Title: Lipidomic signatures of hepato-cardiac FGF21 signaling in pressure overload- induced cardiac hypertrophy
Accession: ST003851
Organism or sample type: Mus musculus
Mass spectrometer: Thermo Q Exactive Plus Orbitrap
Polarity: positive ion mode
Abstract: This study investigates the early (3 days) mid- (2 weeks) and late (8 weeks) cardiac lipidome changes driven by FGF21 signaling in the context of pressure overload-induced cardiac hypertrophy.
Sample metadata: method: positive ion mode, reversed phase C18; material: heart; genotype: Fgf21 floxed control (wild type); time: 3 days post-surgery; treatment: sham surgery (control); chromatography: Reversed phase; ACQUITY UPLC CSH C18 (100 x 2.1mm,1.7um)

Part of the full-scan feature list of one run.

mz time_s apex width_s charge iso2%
782.5678 621 2.6e6 12 1 -
802.5741 622 6.8e6 11 1 14
806.5687 628 2.3e7 13 1 11
824.6151 633 1.4e7 16 1 13
746.6067 633 8.7e6 28 1 11
658.5415 636 5.3e6 10 1 9
850.6313 642 4.1e6 19 1 15
778.5742 648 9.3e6 13 1 11
684.5570 653 3.6e6 10 1 8
770.6057 654 2.1e6 18 1 -
794.5652 656 2.9e7 11 1 12
702.5440 657 4.3e6 14 1 9
770.5702 660 6.3e6 12 1 12
800.6155 663 1.1e7 18 1 -
752.5597 668 2.2e7 13 1 10
838.6311 672 1.4e7 14 1 15
759.6321 676 1.3e8 13 1 10
684.2041 676 2.4e7 9 1 50
862.6308 676 1.9e7 15 1 15
785.6516 676 5.2e6 13 1 12
778.5729 676 2.2e7 13 1 13
782.5681 676 5.9e6 12 1 -
781.6180 676 3.9e6 21 - -
772.6203 684 3.2e6 21 1 12
784.5824 688 2.1e6 12 1 -
762.5974 689 4.0e7 18 1 10
728.5598 702 1.3e7 14 1 10
811.6665 703 1.2e7 14 1 13
788.6109 707 1.6e8 24 1 11
785.6554 708 1.7e7 15 1 5
780.5920 709 2.7e6 13 1 11
810.5967 710 4.9e6 35 1 10
846.6685 711 2.2e6 29 - -
796.5828 715 3.0e6 13 - -
820.5843 721 4.4e6 13 1 13
838.6317 728 2.5e6 18 1 -
814.6308 738 9.9e6 24 1 12
636.5572 747 3.3e6 11 1 9
641.5121 747 2.3e6 11 1 9
592.5671 749 3.7e6 11 1 8
773.6538 749 2.3e6 17 1 12
746.5705 759 6.5e6 16 1 11
795.6349 780 2.3e6 13 1 12
773.6507 782 3.3e7 13 1 13
776.6167 787 2.9e6 10 1 11
652.6716 789 2.1e6 16 1 10
804.5880 791 4.2e7 8 1 18
799.6683 791 2.4e7 10 1 7
802.6317 791 8.7e6 12 1 15
780.5905 791 5.0e6 8 1 12
834.5998 791 2.8e6 31 1 -
830.6049 791 2.3e6 8 1 -
748.6222 795 5.5e6 12 1 10
686.5727 798 6.3e6 6 1 -
704.5596 798 3.6e6 6 1 -
730.5752 801 6.9e6 8 1 -
606.5826 801 3.8e6 6 1 -
774.6373 801 2.7e6 12 1 10
758.2221 803 3.4e7 6 1 51
780.5904 803 1.3e7 7 1 -
890.6620 803 3.0e6 8 1 -
835.6639 803 2.6e6 6 - -
916.6779 803 2.5e6 7 1 17
813.6801 805 1.8e8 8 1 13
184.0730 805 4.6e6 6 1 -
787.6629 807 3.1e8 8 1 9
809.6502 807 3.0e6 10 1 11
612.5555 807 2.3e6 8 - -
816.6463 809 5.0e7 10 1 13
662.5724 809 2.1e7 6 1 -
790.6319 809 8.8e6 8 1 16
756.5909 811 5.5e6 8 1 -
594.5823 815 2.8e7 8 1 -
576.5715 815 1.6e7 8 - -
638.5724 815 3.1e6 12 1 -
774.6014 817 9.5e6 8 1 11
664.5880 817 2.9e6 6 - -
784.6667 819 2.5e6 6 - -
620.5984 821 1.6e7 6 1 10
602.5876 821 8.3e6 6 1 -
842.6625 821 3.0e6 19 - -
707.7030 821 2.4e6 9 1 -
827.6990 824 2.3e6 7 1 15
664.5878 824 2.2e6 5 1 -
801.6787 826 1.0e8 6 1 11
823.6652 826 3.9e6 8 1 11
608.5989 834 8.0e6 4 1 -
590.5882 834 4.5e6 4 1 -
647.4591 838 3.9e7 5 1 11
634.6143 838 9.7e6 5 1 9
750.5593 838 8.8e6 56 1 14
764.5746 838 5.5e6 37 1 13
616.6033 838 4.9e6 5 1 -
663.4540 840 2.3e6 60 1 -
815.6940 842 9.1e7 7 1 12
837.6807 842 4.5e6 9 1 13
744.5931 844 8.2e6 6 1 14
727.5664 844 5.7e6 4 1 12
844.6780 844 2.2e6 12 1 14
786.6396 844 2.1e6 6 1 -
648.6295 848 1.5e7 6 1 11
630.6184 848 7.4e6 6 1 -
735.7340 848 2.4e6 6 1 -
622.6137 850 3.9e7 7 1 -
604.6031 850 2.2e7 7 1 -
709.7186 850 6.2e6 7 - -
723.7340 850 4.7e6 7 - -
644.5953 850 3.6e6 5 - -
680.6668 850 3.2e6 7 - -
648.6301 854 9.4e6 4 1 -
630.6193 854 4.7e6 4 1 -
829.7160 859 2.8e6 7 1 13
824.6556 860 4.6e6 5 1 18
636.6295 865 2.0e7 6 1 -
618.6189 865 1.0e7 6 1 9
737.7497 865 2.6e6 4 1 -
814.6643 867 2.8e8 6 1 13
797.6442 867 3.2e6 6 - -
795.6292 873 2.6e6 4 - -
650.6434 880 4.1e7 5 1 -
632.6344 880 2.1e7 5 1 -
737.7491 880 8.5e6 5 1 -
751.7644 880 3.0e6 5 1 -
695.5029 880 2.7e6 8 1 -
708.6970 880 2.4e6 3 1 -
828.6493 880 2.4e6 3 - -
699.5949 880 2.4e6 9 1 -
794.6198 883 2.3e6 11 - -
1464.9868 887 6.1e6 8 1 -
597.4874 887 5.2e6 10 1 -
872.7108 887 4.2e6 8 1 18
817.6073 887 4.1e6 6 1 -
1488.9871 887 3.6e6 8 1 -
1447.9599 887 3.0e6 8 1 -
1471.9603 887 2.7e6 8 1 -
812.6485 889 8.3e8 6 1 19
795.6276 889 4.1e8 6 1 17
197.0804 889 7.2e7 6 1 -
854.6997 889 4.0e7 8 1 18
840.6838 889 2.5e7 6 1 19
467.3145 889 1.2e7 6 1 -
535.3773 889 1.0e7 6 1 -
645.4872 889 1.0e7 6 1 -
855.6848 889 9.9e6 6 1 -
399.2519 889 9.8e6 6 - -
713.5497 889 9.6e6 6 1 -
854.6825 889 9.5e6 8 - -
603.4395 889 9.0e6 6 1 -
882.7318 889 8.7e6 8 1 19
839.6643 889 8.0e6 8 - -
896.7472 889 7.4e6 6 1 21
853.6803 889 7.2e6 8 - -
441.2988 889 7.1e6 6 - -
840.6671 889 7.0e6 8 1 10
577.4241 889 6.8e6 6 1 -
509.3614 889 6.0e6 6 - -
868.7159 889 5.6e6 8 1 21
237.1114 889 5.4e6 6 - -
331.1894 889 4.7e6 6 - -
671.5025 889 4.7e6 6 1 -
327.3036 889 4.5e6 6 - -
259.2413 889 3.1e6 6 - -
182.0570 889 3.0e6 6 - -
341.3192 889 2.5e6 6 - -
263.1269 889 2.3e6 8 - -
763.6022 889 2.3e6 6 - -
647.5029 891 9.4e7 10 1 12
1497.9759 891 1.5e7 8 1 18
1041.7716 891 8.0e6 6 - -
990.7527 891 4.0e6 8 1 -
623.5026 895 8.0e6 8 1 -
1491.0018 895 7.0e6 8 1 -
573.4871 897 1.3e7 8 1 7
1440.9876 897 1.2e7 8 1 41
1423.9611 897 7.5e6 6 1 41
1473.9729 897 4.2e6 8 1 -
599.5026 899 3.6e8 10 1 -
1467.0027 899 1.8e8 8 1 43
1449.9767 899 1.0e8 8 1 43
966.7521 899 1.6e7 8 1 -
1042.7826 899 1.4e7 11 1 30
1016.7676 899 6.2e6 8 1 -
602.5094 899 4.5e6 6 1 -
617.5116 899 3.6e6 8 1 -
337.2724 899 3.1e6 10 1 -
966.7275 899 2.6e6 13 1 -
916.7369 901 5.0e6 10 1 -
940.7367 901 4.4e6 8 - -
625.5184 903 3.1e7 10 1 7
882.7322 903 2.6e7 6 - -
1493.0176 903 2.2e7 10 1 -
1475.9911 903 1.6e7 10 1 -
649.5193 903 4.6e6 15 - -
864.7069 903 2.2e6 8 1 -
992.7677 905 7.6e7 6 1 -
942.7530 905 2.9e7 8 1 -
1034.8163 905 1.1e7 6 1 -
1062.8465 905 8.4e6 6 1 -
1076.8626 905 4.2e6 6 1 -
984.8013 905 4.2e6 8 1 -
